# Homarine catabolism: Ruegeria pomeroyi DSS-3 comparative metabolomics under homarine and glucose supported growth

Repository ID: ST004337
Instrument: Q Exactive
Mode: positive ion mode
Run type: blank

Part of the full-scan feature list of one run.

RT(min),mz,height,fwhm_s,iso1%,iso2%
2.39,85.077,1.3e5,4,-,-
2.39,116.082,1.3e5,9,-,-
2.39,126.066,1.2e5,4,-,-
2.39,154.097,1.2e5,5,-,-
2.39,113.071,1.2e5,4,-,-
2.39,122.072,1.1e5,4,-,-
2.39,84.056,1.1e5,4,-,-
2.39,156.077,1.1e5,4,-,-
2.39,115.087,1.0e5,4,-,-
2.39,88.051,1.0e5,17,-,-
2.39,100.051,9.3e4,4,-,-
2.39,169.108,9.1e4,6,-,-
2.39,131.082,9.1e4,6,-,-
2.39,170.092,8.8e4,9,-,-
2.39,87.092,8.7e4,4,-,-
2.39,127.087,8.0e4,5,-,-
2.39,145.097,7.9e4,4,-,-
2.39,136.087,7.6e4,5,-,-
2.39,126.103,6.6e4,4,-,-
2.39,144.077,6.6e4,8,-,-
2.39,152.082,6.3e4,5,-,-
2.39,153.077,6.3e4,5,-,-
2.39,193.108,5.6e4,5,-,-
2.39,130.061,5.5e4,4,-,-
2.39,113.046,4.7e4,42,-,-
2.39,164.093,4.6e4,8,-,-
2.39,103.051,4.5e4,6,-,-
2.39,166.098,4.2e4,6,-,-
2.39,127.062,4.1e4,12,-,-
2.39,89.035,4.1e4,26,-,-
2.39,143.082,4.0e4,6,-,-
2.39,85.040,3.9e4,8,-,-
2.39,96.056,3.7e4,8,-,-
2.39,169.072,3.3e4,6,-,-
2.39,175.097,3.2e4,23,-,-
2.39,159.076,3.2e4,18,-,-
2.39,105.068,3.1e4,8,-,-
2.39,154.072,3.0e4,8,-,-
2.39,118.062,2.7e4,7,-,-
2.39,156.113,2.6e4,6,-,-
2.39,108.057,2.6e4,16,-,-
2.39,150.103,2.4e4,5,-,-
2.39,139.087,2.1e4,13,-,-
2.39,114.055,2.0e4,18,-,-
2.40,230.248,7.4e4,114,-,-
2.40,78.956,1.9e4,134,-,-
2.40,360.323,1.4e4,8,-,-
2.42,123.041,4.6e4,36,-,-
2.42,162.009,2.1e4,38,-,-
2.44,133.063,2.4e4,6,-,-
2.44,102.055,2.1e4,18,-,-
2.44,97.992,2.1e4,18,-,-
2.44,171.186,1.8e4,21,-,-
2.44,218.936,1.8e4,48,-,-
2.44,242.158,1.4e4,35,-,-
2.44,191.164,1.4e4,9,-,-
2.45,87.045,1.6e4,11,-,-
2.47,100.113,1.6e5,200,-,-
2.47,60.058,8.8e4,75,-,-
2.47,139.050,3.4e4,11,-,-
2.47,115.123,1.9e4,142,-,-
2.47,319.055,1.7e4,32,-,-
2.47,138.969,1.6e4,24,-,-
2.47,148.039,1.6e4,48,-,-
2.47,394.353,1.5e4,16,-,-
2.48,209.102,6.9e4,11,-,-
2.48,127.074,5.5e4,7,-,-
2.48,84.045,1.9e4,27,-,-
2.48,72.045,1.8e4,55,-,-
2.48,142.061,1.7e4,13,-,-
2.48,228.144,1.5e4,8,-,-
2.51,226.129,2.4e4,13,-,-
2.51,106.075,1.6e4,31,-,-
2.51,182.190,1.5e4,33,-,-
2.53,211.996,1.6e4,14,-,-
2.55,96.045,1.1e5,16,-,-
2.55,113.108,2.5e4,57,-,-
2.55,276.108,2.0e4,17,-,-
2.55,202.217,1.5e4,23,-,-
2.58,133.063,2.7e4,8,-,-
2.58,140.959,1.5e4,34,-,-
2.59,127.073,6.6e4,99,-,-
2.59,445.165,2.3e4,38,-,-
2.59,170.154,1.7e4,29,-,-
2.59,147.984,1.5e4,32,-,-
2.61,139.050,3.3e4,9,-,-
2.61,170.970,2.7e4,21,-,-
2.61,382.058,1.5e4,11,-,-
2.63,275.117,2.2e4,11,-,-
2.64,352.259,1.5e4,73,-,-
2.66,151.091,6.7e4,24,-,-
2.67,170.129,1.6e4,14,-,-
2.67,278.203,1.5e4,46,-,-
2.72,424.363,1.5e4,68,-,-
2.75,278.903,2.6e4,38,-,-
2.77,124.103,1.9e4,76,-,-
2.77,212.165,1.5e4,100,-,-
2.77,202.217,1.4e4,6,-,-
2.80,115.069,2.2e4,19,-,-
2.80,199.181,2.0e4,80,-,-
